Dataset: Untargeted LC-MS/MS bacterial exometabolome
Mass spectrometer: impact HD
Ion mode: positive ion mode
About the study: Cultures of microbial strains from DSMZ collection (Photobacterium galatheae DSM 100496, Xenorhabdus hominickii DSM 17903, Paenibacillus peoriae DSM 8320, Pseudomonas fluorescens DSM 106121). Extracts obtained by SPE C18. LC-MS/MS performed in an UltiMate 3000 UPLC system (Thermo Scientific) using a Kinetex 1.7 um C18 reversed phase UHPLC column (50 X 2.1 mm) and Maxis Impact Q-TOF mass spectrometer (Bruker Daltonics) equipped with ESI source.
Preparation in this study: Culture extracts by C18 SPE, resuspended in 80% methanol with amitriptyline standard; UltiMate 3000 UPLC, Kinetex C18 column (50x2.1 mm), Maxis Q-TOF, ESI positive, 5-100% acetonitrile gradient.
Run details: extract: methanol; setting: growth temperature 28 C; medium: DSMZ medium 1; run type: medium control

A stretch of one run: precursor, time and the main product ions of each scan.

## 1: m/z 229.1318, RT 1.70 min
```text
	69.019 | 39
	70.014 | 237
	72.029 | 35
	83.997 | 39
	84.033 | 229
	84.992 | 48
	86.049 | 807
	103.011 | 60
	110.029 | 215
	113.065 | 55
	116.030 | 1000
	117.033 | 60
	120.042 | 61
	129.064 | 73
	130.028 | 49
	130.049 | 60
	141.066 | 109
	147.077 | 35
	156.044 | 66
	157.047 | 42
	175.088 | 42
	211.084 | 39
```

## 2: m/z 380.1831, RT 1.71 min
```text
	70.014 | 24
	83.997 | 43
	84.033 | 37
	86.049 | 123
	95.015 | 31
	110.030 | 944
	111.032 | 30
	112.045 | 28
	120.041 | 99
	129.065 | 55
	136.039 | 142
	141.030 | 29
	156.044 | 1000
	157.047 | 88
	166.031 | 23
	197.101 | 184
	198.104 | 34
	213.099 | 52
	235.130 | 22
	251.130 | 23
	269.141 | 42
	380.184 | 208
```

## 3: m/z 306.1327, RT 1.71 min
```text
	70.014 | 82
	72.030 | 263
	83.997 | 50
	84.034 | 193
	86.049 | 93
	104.010 | 77
	110.030 | 451
	116.030 | 136
	120.042 | 139
	129.064 | 1000
	130.066 | 68
	132.994 | 138
	134.993 | 58
	136.025 | 292
	150.025 | 136
	152.022 | 316
	153.007 | 92
	156.043 | 91
	166.031 | 69
	176.089 | 68
	235.099 | 57
	251.128 | 49
```

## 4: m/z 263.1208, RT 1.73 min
```text
	69.019 | 60
	70.014 | 1000
	83.997 | 53
	84.034 | 101
	86.050 | 778
	104.010 | 88
	110.030 | 250
	120.042 | 210
	129.064 | 62
	132.044 | 122
	132.995 | 120
	144.045 | 134
	150.025 | 79
	156.042 | 48
	156.995 | 77
	159.060 | 181
	162.986 | 53
	170.028 | 69
	175.089 | 76
	185.964 | 115
	197.067 | 68
	200.990 | 99
```

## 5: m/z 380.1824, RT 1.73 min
```text
	70.014 | 24
	83.997 | 52
	84.034 | 16
	86.050 | 121
	93.000 | 16
	95.016 | 21
	110.030 | 789
	111.033 | 52
	120.041 | 73
	129.028 | 21
	129.064 | 37
	136.040 | 99
	141.031 | 22
	156.044 | 1000
	157.047 | 70
	166.030 | 17
	197.102 | 171
	207.087 | 17
	213.099 | 38
	251.130 | 22
	269.143 | 38
	380.183 | 199
```

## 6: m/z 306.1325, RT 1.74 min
```text
	70.013 | 101
	72.030 | 284
	84.033 | 252
	86.050 | 171
	104.010 | 76
	110.029 | 601
	112.046 | 69
	116.030 | 190
	120.041 | 181
	129.065 | 1000
	132.994 | 154
	134.995 | 101
	136.026 | 338
	150.023 | 127
	152.023 | 435
	153.007 | 153
	156.045 | 76
	166.030 | 160
	223.131 | 55
	231.149 | 56
	235.100 | 55
	251.131 | 61
```

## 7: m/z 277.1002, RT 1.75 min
```text
	84.033 | 234
	86.014 | 239
	86.050 | 131
	91.008 | 197
	98.931 | 472
	107.007 | 572
	110.030 | 284
	112.046 | 143
	116.946 | 330
	119.009 | 157
	120.041 | 430
	129.064 | 286
	132.044 | 160
	132.922 | 150
	134.960 | 377
	136.039 | 1000
	150.934 | 248
	152.973 | 226
	156.045 | 161
	159.059 | 387
	170.036 | 278
	171.045 | 148
```

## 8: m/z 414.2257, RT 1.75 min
```text
	70.014 | 254
	72.031 | 114
	84.032 | 101
	86.049 | 166
	110.029 | 158
	127.049 | 676
	129.065 | 616
	143.083 | 401
	155.048 | 656
	156.046 | 100
	169.067 | 115
	171.046 | 91
	171.082 | 153
	183.119 | 141
	186.096 | 161
	187.079 | 1000
	189.059 | 98
	226.097 | 143
	244.107 | 420
	247.090 | 163
	292.971 | 92
	301.134 | 104
```

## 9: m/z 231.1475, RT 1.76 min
```text
	69.019 | 60
	70.013 | 365
	72.030 | 1000
	73.032 | 66
	84.033 | 142
	86.050 | 939
	87.055 | 52
	90.902 | 51
	91.007 | 41
	110.030 | 94
	116.031 | 904
	117.033 | 90
	120.041 | 50
	129.064 | 84
	132.065 | 55
	132.922 | 181
	141.072 | 44
	148.939 | 81
	150.935 | 195
	156.044 | 67
	168.948 | 52
	175.090 | 47
```

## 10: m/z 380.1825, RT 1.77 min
```text
	83.997 | 55
	84.033 | 19
	86.049 | 143
	93.000 | 23
	95.016 | 23
	110.030 | 789
	111.033 | 58
	120.042 | 58
	129.028 | 21
	129.065 | 34
	136.039 | 96
	141.030 | 29
	155.049 | 18
	156.044 | 1000
	157.047 | 67
	197.101 | 177
	213.100 | 26
	249.139 | 18
	251.129 | 23
	269.142 | 39
	362.171 | 16
	380.183 | 174
```

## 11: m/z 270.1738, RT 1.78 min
```text
	84.033 | 45
	86.050 | 59
	98.016 | 243
	110.029 | 102
	112.045 | 47
	113.066 | 43
	129.064 | 43
	136.026 | 32
	138.092 | 131
	141.067 | 96
	148.937 | 56
	166.091 | 145
	166.952 | 52
	183.120 | 579
	184.123 | 76
	192.934 | 32
	195.086 | 61
	210.948 | 94
	211.119 | 1000
	212.122 | 115
	253.145 | 67
	270.174 | 178
```

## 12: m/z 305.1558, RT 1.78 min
```text
	70.015 | 85
	72.030 | 116
	84.033 | 197
	86.050 | 132
	104.009 | 68
	110.030 | 589
	116.031 | 304
	120.041 | 181
	129.064 | 1000
	130.067 | 70
	132.993 | 95
	136.025 | 355
	150.025 | 145
	152.023 | 524
	153.007 | 74
	156.043 | 128
	166.029 | 127
	175.091 | 85
	211.083 | 68
	229.134 | 120
	234.102 | 96
	251.130 | 109
```

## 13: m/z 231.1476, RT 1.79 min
```text
	70.014 | 216
	72.030 | 1000
	73.034 | 48
	84.034 | 72
	86.049 | 493
	87.053 | 33
	110.030 | 60
	114.068 | 31
	116.030 | 501
	117.036 | 25
	120.041 | 27
	129.065 | 42
	130.051 | 22
	132.065 | 73
	132.921 | 55
	141.068 | 25
	142.069 | 33
	148.939 | 70
	150.936 | 157
	156.044 | 42
	166.951 | 24
	168.948 | 52
```

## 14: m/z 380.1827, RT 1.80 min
```text
	70.014 | 19
	83.997 | 52
	84.033 | 20
	86.050 | 129
	95.016 | 25
	110.030 | 804
	111.033 | 50
	113.030 | 19
	120.042 | 63
	129.028 | 23
	129.065 | 33
	136.040 | 85
	141.030 | 32
	156.044 | 1000
	157.047 | 75
	197.102 | 158
	213.098 | 30
	235.132 | 21
	251.129 | 24
	269.143 | 37
	279.129 | 21
	380.184 | 167
```

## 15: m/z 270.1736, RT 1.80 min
```text
	84.033 | 51
	84.993 | 31
	86.049 | 66
	98.016 | 252
	110.029 | 71
	112.046 | 32
	113.067 | 42
	129.065 | 32
	138.092 | 130
	141.066 | 75
	148.937 | 43
	166.092 | 168
	166.952 | 49
	183.121 | 558
	184.124 | 56
	192.934 | 30
	195.086 | 59
	210.947 | 60
	211.119 | 1000
	212.123 | 123
	253.146 | 45
	270.174 | 185
```

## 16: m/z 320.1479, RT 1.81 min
```text
	70.014 | 535
	72.030 | 313
	84.034 | 337
	86.014 | 271
	86.050 | 336
	104.010 | 168
	110.030 | 305
	112.046 | 143
	115.046 | 126
	116.029 | 144
	120.041 | 1000
	128.068 | 141
	129.065 | 413
	136.039 | 185
	143.083 | 398
	156.044 | 145
	159.045 | 173
	169.103 | 230
	173.099 | 404
	175.089 | 223
	217.110 | 219
	223.087 | 129
```

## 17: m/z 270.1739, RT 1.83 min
```text
	70.014 | 32
	84.993 | 24
	86.050 | 55
	98.016 | 214
	110.029 | 55
	112.046 | 24
	113.066 | 36
	138.092 | 124
	141.066 | 102
	148.937 | 28
	155.049 | 23
	166.091 | 149
	166.951 | 22
	182.136 | 23
	183.120 | 572
	184.124 | 59
	195.085 | 24
	210.947 | 50
	211.119 | 1000
	212.123 | 120
	253.145 | 38
	270.174 | 185
```

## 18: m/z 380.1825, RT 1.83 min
```text
	70.014 | 29
	83.997 | 50
	84.034 | 20
	86.050 | 142
	93.000 | 26
	95.015 | 30
	110.030 | 790
	111.032 | 52
	120.041 | 93
	129.029 | 17
	129.065 | 41
	136.039 | 77
	141.031 | 21
	155.047 | 18
	156.044 | 1000
	157.047 | 77
	166.029 | 32
	197.101 | 137
	251.128 | 23
	269.140 | 43
	334.172 | 18
	380.183 | 171
```

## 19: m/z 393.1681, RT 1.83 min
```text
	84.033 | 60
	86.013 | 362
	86.050 | 38
	110.030 | 65
	120.041 | 630
	121.043 | 44
	127.049 | 36
	129.065 | 114
	136.039 | 82
	143.048 | 38
	147.079 | 40
	148.989 | 79
	149.027 | 46
	155.051 | 36
	171.046 | 47
	173.062 | 45
	177.072 | 290
	178.074 | 41
	189.059 | 1000
	190.063 | 107
	230.116 | 37
	309.164 | 32
```

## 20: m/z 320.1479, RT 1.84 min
```text
	70.013 | 370
	72.030 | 153
	83.997 | 133
	84.033 | 277
	86.015 | 124
	86.050 | 270
	104.011 | 109
	110.030 | 429
	112.046 | 191
	116.030 | 122
	120.042 | 1000
	128.069 | 126
	129.065 | 486
	136.040 | 186
	143.083 | 299
	156.043 | 102
	169.103 | 157
	173.098 | 401
	175.057 | 111
	175.089 | 255
	197.068 | 179
	217.110 | 154
```

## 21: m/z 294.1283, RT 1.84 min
```text
	84.033 | 62
	86.049 | 61
	98.932 | 41
	103.011 | 57
	110.029 | 91
	116.946 | 36
	120.041 | 1000
	121.045 | 86
	129.063 | 68
	132.042 | 34
	132.922 | 47
	134.958 | 32
	136.039 | 66
	146.024 | 81
	150.935 | 71
	152.974 | 39
	159.059 | 38
	177.072 | 152
	188.042 | 173
	189.045 | 32
	194.972 | 56
	212.985 | 45
```

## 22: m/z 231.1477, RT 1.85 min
```text
	69.019 | 31
	70.014 | 260
	71.017 | 27
	72.030 | 1000
	73.034 | 78
	84.034 | 102
	86.050 | 555
	87.050 | 26
	91.008 | 20
	110.029 | 83
	116.030 | 761
	117.032 | 59
	120.040 | 25
	132.065 | 95
	132.920 | 80
	136.039 | 22
	142.920 | 26
	148.940 | 51
	150.935 | 167
	156.044 | 33
	166.951 | 58
	168.938 | 24
```

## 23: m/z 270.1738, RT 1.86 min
```text
	70.014 | 23
	84.034 | 28
	86.049 | 43
	98.016 | 225
	110.027 | 28
	113.066 | 48
	127.048 | 21
	129.065 | 17
	138.092 | 112
	141.067 | 122
	148.938 | 20
	155.048 | 22
	166.091 | 120
	166.952 | 19
	183.120 | 630
	184.124 | 60
	210.135 | 23
	210.947 | 22
	211.119 | 1000
	212.122 | 119
	253.146 | 49
	270.174 | 188
```

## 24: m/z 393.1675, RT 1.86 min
```text
	67.998 | 21
	70.014 | 24
	84.033 | 39
	86.013 | 258
	86.049 | 23
	110.030 | 43
	120.041 | 548
	121.045 | 44
	127.048 | 28
	129.064 | 108
	136.039 | 64
	148.990 | 39
	155.049 | 29
	171.046 | 22
	173.062 | 26
	175.089 | 33
	177.073 | 238
	178.076 | 40
	189.059 | 1000
	190.061 | 74
	230.116 | 24
	244.143 | 23
```

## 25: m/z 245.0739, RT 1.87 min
```text
	70.014 | 75
	83.997 | 228
	84.033 | 104
	86.012 | 128
	86.049 | 108
	110.029 | 100
	120.042 | 76
	129.064 | 58
	130.030 | 54
	130.049 | 46
	141.031 | 1000
	142.033 | 71
	151.054 | 52
	156.045 | 56
	156.995 | 54
	169.067 | 376
	170.071 | 50
	175.089 | 89
	185.966 | 145
	197.065 | 777
	198.067 | 85
	200.991 | 91
```

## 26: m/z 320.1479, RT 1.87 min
```text
	70.015 | 432
	72.030 | 303
	83.996 | 248
	84.032 | 330
	86.013 | 218
	86.050 | 319
	104.009 | 136
	110.029 | 579
	120.041 | 1000
	127.049 | 152
	129.064 | 666
	130.049 | 156
	136.040 | 160
	143.083 | 479
	150.025 | 134
	155.047 | 136
	156.044 | 151
	169.103 | 213
	173.099 | 398
	175.089 | 192
	197.069 | 206
	268.121 | 130
```

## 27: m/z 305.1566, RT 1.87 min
```text
	70.014 | 108
	72.030 | 112
	84.033 | 208
	86.049 | 174
	104.010 | 73
	110.030 | 542
	116.030 | 361
	120.041 | 1000
	129.065 | 746
	132.994 | 83
	136.026 | 259
	152.023 | 292
	156.044 | 125
	166.030 | 122
	175.089 | 118
	191.092 | 169
	197.078 | 68
	211.087 | 70
	229.132 | 151
	234.101 | 74
	237.102 | 75
	251.128 | 78
```

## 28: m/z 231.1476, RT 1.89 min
```text
	69.018 | 33
	70.014 | 308
	72.031 | 855
	84.034 | 148
	86.050 | 745
	87.054 | 63
	98.933 | 34
	110.030 | 100
	116.030 | 1000
	117.031 | 77
	120.042 | 58
	129.065 | 52
	130.048 | 36
	132.064 | 78
	132.922 | 130
	142.918 | 34
	148.937 | 60
	150.935 | 258
	156.045 | 52
	166.951 | 98
	168.951 | 78
	210.946 | 50
```

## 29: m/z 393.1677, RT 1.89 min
```text
	70.013 | 27
	84.033 | 35
	86.013 | 263
	86.049 | 17
	87.015 | 19
	110.030 | 27
	120.041 | 524
	121.045 | 48
	129.064 | 78
	130.012 | 32
	136.040 | 44
	143.046 | 30
	148.989 | 44
	149.026 | 30
	171.046 | 36
	177.072 | 245
	178.076 | 29
	189.059 | 1000
	190.064 | 82
	230.117 | 19
	292.968 | 20
	309.164 | 31
```

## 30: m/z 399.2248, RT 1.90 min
```text
	70.013 | 142
	83.997 | 63
	86.049 | 260
	110.029 | 91
	112.046 | 99
	115.047 | 96
	116.031 | 252
	127.048 | 281
	129.028 | 185
	129.064 | 199
	130.061 | 50
	155.049 | 282
	158.060 | 487
	175.089 | 379
	187.079 | 271
	197.102 | 887
	198.104 | 83
	225.100 | 53
	244.108 | 155
	271.157 | 112
	382.200 | 88
	399.226 | 1000
```

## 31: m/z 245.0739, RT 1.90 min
```text
	83.997 | 126
	84.033 | 262
	86.013 | 197
	110.030 | 213
	120.041 | 98
	125.031 | 54
	129.065 | 98
	130.046 | 53
	141.031 | 1000
	142.033 | 107
	147.077 | 44
	156.045 | 55
	156.996 | 43
	169.067 | 381
	175.086 | 49
	181.069 | 62
	182.978 | 46
	185.965 | 101
	186.902 | 51
	197.065 | 817
	198.068 | 74
	200.991 | 181
```

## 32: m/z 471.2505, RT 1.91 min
```text
	70.014 | 165
	110.030 | 91
	127.049 | 554
	129.064 | 200
	141.067 | 182
	143.083 | 293
	147.042 | 105
	147.079 | 78
	155.048 | 1000
	156.051 | 93
	167.050 | 73
	169.067 | 202
	171.084 | 176
	187.080 | 75
	189.059 | 302
	198.097 | 115
	201.096 | 83
	226.095 | 491
	244.108 | 703
	244.143 | 150
	301.134 | 503
	302.135 | 86
```

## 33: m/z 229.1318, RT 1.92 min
```text
	69.018 | 48
	70.014 | 317
	71.016 | 20
	72.030 | 373
	84.034 | 140
	86.050 | 741
	87.054 | 30
	91.010 | 39
	98.013 | 27
	110.032 | 55
	110.056 | 27
	113.066 | 66
	115.048 | 20
	116.030 | 1000
	117.034 | 48
	120.041 | 80
	129.064 | 29
	130.048 | 20
	132.065 | 34
	141.066 | 151
	150.934 | 22
	229.132 | 20
```

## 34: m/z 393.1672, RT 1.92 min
```text
	70.014 | 27
	84.033 | 37
	86.013 | 305
	110.029 | 31
	120.041 | 536
	121.045 | 46
	127.048 | 20
	129.065 | 76
	130.011 | 22
	136.039 | 57
	143.047 | 20
	148.989 | 32
	171.046 | 22
	173.061 | 17
	177.072 | 235
	178.076 | 36
	189.059 | 1000
	190.063 | 86
	197.075 | 16
	216.099 | 23
	292.967 | 29
	309.164 | 22
```

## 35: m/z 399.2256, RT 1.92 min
```text
	70.014 | 85
	83.997 | 51
	86.049 | 189
	110.029 | 111
	112.046 | 57
	115.047 | 68
	116.030 | 292
	127.049 | 265
	129.028 | 151
	129.065 | 187
	155.048 | 268
	158.060 | 454
	159.063 | 55
	175.089 | 293
	187.079 | 255
	197.102 | 817
	198.105 | 104
	225.101 | 55
	244.107 | 121
	271.157 | 67
	382.198 | 56
	399.226 | 1000
```

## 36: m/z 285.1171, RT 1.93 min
```text
	70.013 | 59
	80.997 | 40
	82.004 | 87
	83.011 | 67
	84.033 | 73
	86.049 | 37
	92.999 | 36
	95.016 | 37
	103.010 | 38
	110.030 | 1000
	111.032 | 62
	120.041 | 370
	127.048 | 57
	129.064 | 62
	130.027 | 37
	136.040 | 34
	166.029 | 77
	212.093 | 332
	213.096 | 50
	257.119 | 130
	268.091 | 62
	285.117 | 328
```

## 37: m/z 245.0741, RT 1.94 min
```text
	70.015 | 63
	83.998 | 111
	84.034 | 110
	86.013 | 190
	86.050 | 101
	104.009 | 49
	110.030 | 224
	120.042 | 127
	129.064 | 132
	136.992 | 54
	141.030 | 1000
	142.032 | 98
	156.045 | 57
	156.994 | 68
	169.065 | 368
	181.068 | 58
	182.977 | 50
	185.966 | 125
	186.898 | 58
	197.065 | 753
	198.066 | 57
	200.990 | 169
```

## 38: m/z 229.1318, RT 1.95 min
```text
	69.019 | 33
	70.014 | 359
	72.030 | 282
	83.011 | 17
	84.033 | 84
	86.049 | 667
	87.050 | 28
	91.008 | 29
	103.011 | 19
	110.030 | 68
	113.067 | 59
	114.071 | 22
	116.030 | 1000
	117.034 | 64
	120.041 | 56
	129.065 | 29
	130.050 | 23
	132.065 | 27
	136.036 | 28
	141.067 | 58
	156.048 | 25
	158.058 | 22
```

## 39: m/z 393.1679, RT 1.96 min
```text
	70.015 | 17
	84.033 | 29
	86.013 | 271
	87.016 | 15
	110.030 | 30
	112.045 | 17
	120.041 | 516
	121.045 | 46
	127.048 | 21
	129.064 | 55
	136.039 | 35
	143.045 | 19
	148.990 | 29
	155.047 | 17
	171.046 | 21
	177.073 | 228
	178.075 | 35
	189.059 | 1000
	190.063 | 67
	216.100 | 14
	279.046 | 18
	309.164 | 15
```

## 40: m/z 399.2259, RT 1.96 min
```text
	70.014 | 134
	83.997 | 87
	86.050 | 236
	110.029 | 66
	112.046 | 113
	115.046 | 79
	116.030 | 274
	127.048 | 327
	129.028 | 139
	129.064 | 206
	130.061 | 70
	155.049 | 319
	157.064 | 59
	158.060 | 550
	175.089 | 321
	187.079 | 368
	197.102 | 783
	198.103 | 128
	244.108 | 224
	271.158 | 78
	382.196 | 94
	399.226 | 1000
```

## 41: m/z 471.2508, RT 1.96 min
```text
	70.014 | 193
	86.049 | 113
	120.042 | 84
	127.049 | 554
	129.065 | 132
	141.066 | 137
	143.083 | 331
	147.077 | 71
	155.049 | 1000
	156.050 | 95
	169.066 | 217
	171.082 | 211
	187.081 | 69
	189.058 | 283
	198.098 | 103
	226.095 | 407
	228.110 | 99
	244.108 | 739
	244.144 | 112
	245.108 | 97
	301.135 | 561
	410.193 | 77
```

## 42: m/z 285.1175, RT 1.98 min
```text
	70.014 | 49
	82.005 | 78
	83.012 | 70
	84.033 | 47
	92.999 | 44
	95.015 | 32
	103.011 | 30
	110.030 | 1000
	111.032 | 60
	120.041 | 413
	121.044 | 38
	127.048 | 52
	129.064 | 36
	130.027 | 46
	166.030 | 86
	212.094 | 336
	213.097 | 53
	224.094 | 29
	257.120 | 100
	258.124 | 28
	268.088 | 55
	285.118 | 250
```

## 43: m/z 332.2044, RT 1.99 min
```text
	70.014 | 121
	72.030 | 344
	84.033 | 158
	86.049 | 1000
	98.931 | 175
	110.030 | 201
	116.946 | 170
	120.040 | 99
	129.065 | 174
	134.961 | 144
	149.025 | 259
	150.936 | 107
	152.973 | 96
	176.961 | 176
	185.136 | 517
	192.935 | 122
	194.972 | 463
	210.947 | 376
	212.986 | 255
	217.094 | 90
	219.110 | 92
	251.956 | 89
```

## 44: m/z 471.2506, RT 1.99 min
```text
	70.014 | 166
	72.030 | 61
	86.014 | 91
	120.042 | 75
	127.048 | 579
	129.065 | 140
	141.067 | 144
	143.083 | 273
	147.042 | 98
	155.049 | 1000
	156.050 | 143
	169.066 | 238
	171.082 | 128
	189.059 | 329
	198.097 | 126
	226.095 | 359
	227.099 | 74
	228.111 | 77
	244.109 | 671
	301.135 | 489
	302.139 | 92
	410.194 | 62
```

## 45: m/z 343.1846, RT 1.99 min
```text
	70.014 | 281
	72.030 | 40
	84.033 | 95
	86.013 | 38
	86.050 | 137
	104.990 | 57
	110.030 | 108
	120.041 | 42
	127.049 | 1000
	128.052 | 57
	129.064 | 130
	136.039 | 40
	152.023 | 44
	155.048 | 729
	156.048 | 76
	171.082 | 43
	173.062 | 58
	183.120 | 123
	189.094 | 42
	211.119 | 36
	263.119 | 42
	286.161 | 53
```

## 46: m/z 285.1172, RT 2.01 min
```text
	70.014 | 62
	80.997 | 43
	82.004 | 77
	83.012 | 58
	84.034 | 42
	86.050 | 28
	93.000 | 42
	103.010 | 30
	110.030 | 1000
	111.033 | 40
	120.041 | 370
	121.046 | 29
	127.049 | 59
	129.064 | 40
	130.027 | 42
	141.068 | 26
	166.030 | 65
	212.093 | 315
	213.097 | 43
	257.120 | 100
	268.089 | 51
	285.118 | 220
```

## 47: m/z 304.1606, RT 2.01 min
```text
	70.013 | 40
	84.033 | 37
	86.050 | 54
	91.008 | 76
	98.016 | 140
	110.030 | 81
	116.030 | 58
	120.041 | 188
	129.064 | 68
	130.027 | 36
	152.023 | 23
	172.083 | 89
	175.057 | 121
	197.078 | 31
	200.081 | 189
	217.109 | 515
	218.113 | 75
	244.124 | 31
	245.107 | 1000
	246.110 | 139
	287.133 | 62
	304.161 | 166
```

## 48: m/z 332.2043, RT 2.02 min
```text
	70.013 | 202
	72.031 | 224
	84.033 | 142
	86.050 | 1000
	98.932 | 261
	104.990 | 105
	110.029 | 176
	112.045 | 99
	116.945 | 140
	120.027 | 99
	120.041 | 140
	129.065 | 229
	134.960 | 110
	136.040 | 115
	149.026 | 256
	175.090 | 141
	176.959 | 151
	185.136 | 566
	192.934 | 153
	194.973 | 388
	210.947 | 303
	212.985 | 289
```

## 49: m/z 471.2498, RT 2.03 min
```text
	70.014 | 149
	84.033 | 86
	86.050 | 126
	120.041 | 107
	127.048 | 524
	129.065 | 202
	141.067 | 114
	143.083 | 232
	155.048 | 1000
	156.047 | 98
	169.066 | 215
	169.102 | 92
	171.045 | 101
	171.082 | 158
	189.060 | 398
	198.098 | 131
	226.095 | 375
	244.108 | 670
	245.105 | 101
	301.134 | 535
	302.137 | 87
	410.195 | 83
```

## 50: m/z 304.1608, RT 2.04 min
```text
	70.014 | 29
	84.033 | 40
	86.049 | 32
	91.009 | 98
	98.016 | 176
	110.029 | 59
	116.031 | 26
	120.041 | 184
	129.064 | 44
	130.028 | 33
	172.081 | 94
	175.057 | 141
	176.060 | 23
	200.080 | 192
	201.084 | 32
	217.109 | 554
	218.113 | 79
	244.123 | 27
	245.107 | 1000
	246.111 | 148
	287.133 | 54
	304.161 | 178
```

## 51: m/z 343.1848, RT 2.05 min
```text
	70.014 | 224
	84.033 | 32
	86.049 | 71
	110.030 | 42
	112.045 | 19
	115.048 | 20
	120.041 | 28
	127.049 | 1000
	128.033 | 22
	128.051 | 88
	129.064 | 69
	136.039 | 24
	155.048 | 713
	156.051 | 56
	171.083 | 53
	173.063 | 34
	183.121 | 144
	189.058 | 17
	189.095 | 39
	211.119 | 28
	240.149 | 29
	286.158 | 45
```

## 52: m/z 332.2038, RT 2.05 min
```text
	70.015 | 153
	72.030 | 236
	84.033 | 224
	86.049 | 1000
	98.931 | 311
	110.030 | 319
	116.945 | 229
	120.041 | 174
	127.048 | 158
	129.065 | 317
	134.959 | 177
	136.038 | 134
	149.025 | 270
	152.973 | 164
	156.044 | 145
	176.961 | 237
	185.136 | 505
	192.935 | 171
	194.973 | 532
	210.947 | 536
	212.986 | 313
	217.095 | 243
```

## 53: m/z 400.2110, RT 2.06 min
```text
	70.014 | 474
	84.033 | 187
	86.049 | 517
	110.030 | 411
	115.047 | 260
	116.031 | 518
	127.049 | 997
	129.029 | 295
	129.064 | 762
	130.062 | 173
	155.048 | 976
	156.080 | 175
	157.065 | 198
	158.060 | 731
	175.089 | 644
	183.119 | 170
	187.080 | 1000
	197.102 | 992
	244.109 | 485
	271.158 | 218
	319.049 | 324
	382.198 | 187
```

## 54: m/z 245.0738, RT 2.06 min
```text
	67.998 | 24
	70.014 | 39
	83.997 | 45
	84.034 | 72
	86.014 | 58
	86.050 | 24
	110.030 | 29
	113.030 | 26
	120.042 | 24
	129.065 | 43
	141.030 | 529
	142.033 | 41
	151.015 | 21
	156.045 | 20
	169.066 | 115
	170.071 | 21
	181.067 | 22
	185.966 | 46
	197.065 | 1000
	198.068 | 74
	199.069 | 21
	200.992 | 38
```

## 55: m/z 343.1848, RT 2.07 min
```text
	70.014 | 265
	71.018 | 15
	83.997 | 15
	84.033 | 25
	86.049 | 81
	104.991 | 16
	110.029 | 36
	127.049 | 1000
	128.034 | 19
	128.051 | 64
	129.064 | 46
	136.038 | 14
	155.048 | 653
	156.050 | 56
	171.083 | 36
	173.063 | 30
	183.120 | 147
	189.058 | 14
	189.096 | 38
	211.120 | 40
	240.148 | 28
	286.159 | 43
```

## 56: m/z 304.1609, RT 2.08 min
```text
	70.013 | 21
	84.033 | 43
	86.049 | 43
	91.008 | 90
	98.016 | 166
	110.030 | 74
	116.030 | 29
	120.041 | 216
	129.064 | 34
	130.027 | 31
	172.082 | 108
	175.056 | 143
	197.077 | 20
	200.081 | 199
	201.084 | 31
	217.109 | 568
	218.112 | 72
	244.125 | 29
	245.107 | 1000
	246.110 | 183
	287.133 | 45
	304.162 | 195
```

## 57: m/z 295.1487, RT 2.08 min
```text
	70.014 | 92
	84.034 | 179
	86.050 | 765
	98.931 | 203
	110.030 | 220
	112.045 | 93
	116.946 | 104
	120.041 | 1000
	123.005 | 147
	129.065 | 179
	134.961 | 94
	136.039 | 593
	144.046 | 92
	147.010 | 104
	150.934 | 152
	165.024 | 362
	175.090 | 89
	177.073 | 131
	182.053 | 140
	191.943 | 93
	194.973 | 190
	212.985 | 148
```

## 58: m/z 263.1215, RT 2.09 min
```text
	70.014 | 187
	84.033 | 238
	86.049 | 494
	104.010 | 144
	110.030 | 482
	118.026 | 215
	120.042 | 244
	129.064 | 204
	130.027 | 284
	132.044 | 501
	132.995 | 182
	142.030 | 121
	144.046 | 457
	146.025 | 785
	156.996 | 131
	159.059 | 440
	170.029 | 288
	182.979 | 138
	185.964 | 249
	188.042 | 1000
	197.062 | 140
	200.991 | 357
```

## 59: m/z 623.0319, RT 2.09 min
```text
	189.059 | 54
	289.927 | 39
	331.939 | 79
	351.946 | 49
	393.960 | 137
	413.968 | 108
	415.965 | 98
	455.979 | 128
	457.975 | 38
	475.989 | 148
	477.984 | 272
	540.003 | 783
	541.008 | 77
	558.014 | 262
	623.031 | 1000
```

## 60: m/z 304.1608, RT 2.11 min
```text
	70.014 | 45
	84.032 | 30
	86.049 | 85
	91.008 | 85
	98.016 | 188
	110.030 | 92
	116.030 | 48
	120.041 | 171
	121.044 | 30
	129.064 | 57
	130.027 | 42
	172.082 | 91
	175.057 | 146
	200.080 | 176
	201.084 | 31
	217.109 | 500
	218.113 | 66
	244.124 | 31
	245.108 | 1000
	246.110 | 157
	287.133 | 67
	304.161 | 195
```

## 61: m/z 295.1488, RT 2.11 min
```text
	70.014 | 141
	84.033 | 151
	86.050 | 878
	98.930 | 132
	110.030 | 207
	116.946 | 136
	119.008 | 103
	120.041 | 944
	121.045 | 109
	123.004 | 206
	129.064 | 231
	134.960 | 94
	136.039 | 1000
	144.046 | 443
	147.011 | 142
	150.936 | 188
	165.023 | 395
	175.088 | 100
	177.071 | 110
	182.052 | 259
	194.973 | 277
	212.985 | 115
```

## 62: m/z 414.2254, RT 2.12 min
```text
	70.014 | 525
	84.033 | 229
	86.015 | 124
	86.050 | 275
	110.030 | 283
	120.040 | 128
	127.048 | 574
	129.064 | 498
	141.067 | 344
	143.045 | 135
	143.084 | 150
	155.048 | 1000
	156.047 | 141
	169.067 | 305
	171.044 | 191
	187.079 | 147
	203.078 | 121
	226.095 | 419
	244.112 | 168
	247.090 | 241
	258.124 | 429
	315.151 | 276
```

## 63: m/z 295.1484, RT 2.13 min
```text
	70.013 | 128
	84.033 | 212
	86.014 | 98
	86.050 | 1000
	98.932 | 165
	110.029 | 326
	112.045 | 100
	116.946 | 151
	120.042 | 822
	123.005 | 204
	129.064 | 275
	134.960 | 151
	136.039 | 742
	144.046 | 758
	147.010 | 152
	150.935 | 218
	152.973 | 98
	165.023 | 444
	175.089 | 141
	182.053 | 171
	194.972 | 194
	212.986 | 162
```
